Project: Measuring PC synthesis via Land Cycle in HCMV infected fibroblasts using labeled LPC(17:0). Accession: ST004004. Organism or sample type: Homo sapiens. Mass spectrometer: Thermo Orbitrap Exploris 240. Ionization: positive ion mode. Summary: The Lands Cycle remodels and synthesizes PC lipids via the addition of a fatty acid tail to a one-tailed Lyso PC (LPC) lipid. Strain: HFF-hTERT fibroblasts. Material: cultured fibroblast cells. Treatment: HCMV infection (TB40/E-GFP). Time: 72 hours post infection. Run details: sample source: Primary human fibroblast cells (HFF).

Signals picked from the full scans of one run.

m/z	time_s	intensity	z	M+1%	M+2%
1037.835	563	1.3e5	1	94	-
784.718	563	1.2e5	-	-	-
769.707	563	1.2e5	-	-	-
898.715	563	9.0e4	-	-	-
812.696	563	7.9e4	-	-	-
880.677	563	7.4e4	1	48	-
794.686	563	7.3e4	-	-	-
420.219	563	6.1e4	-	-	-
709.528	563	5.2e4	-	-	-
426.343	564	5.2e4	-	-	-
832.702	564	5.2e4	-	-	-
846.291	565	3.0e5	1	70	46
660.614	565	1.4e5	-	-	-
735.770	565	1.2e5	1	45	-
656.631	565	1.0e5	-	-	-
929.762	565	6.3e4	-	-	-
928.758	565	5.8e4	-	-	-
674.642	566	2.0e5	1	41	-
753.780	566	1.1e5	-	-	-
884.709	567	1.4e5	-	-	-
668.619	567	5.5e4	-	-	-
684.628	568	7.7e4	-	-	-
367.336	568	7.2e4	-	-	-
768.722	568	5.5e4	-	-	-
660.665	569	1.1e5	1	51	-
689.584	569	8.6e4	1	66	-
814.668	569	7.9e4	1	55	-
696.613	569	1.2e5	1	46	-
678.676	569	8.6e4	1	47	-
385.347	569	7.6e4	-	-	-
646.649	570	2.5e5	1	47	-
664.660	570	2.3e5	1	42	-
686.642	570	1.4e5	1	45	-
765.780	570	5.0e4	-	-	-
854.699	571	1.0e5	1	62	-
885.712	572	7.8e4	-	-	-
694.634	572	6.3e4	-	-	-
841.245	573	9.6e4	2	148	-
1666.458	573	6.5e4	-	-	-
908.709	573	5.0e4	-	-	-
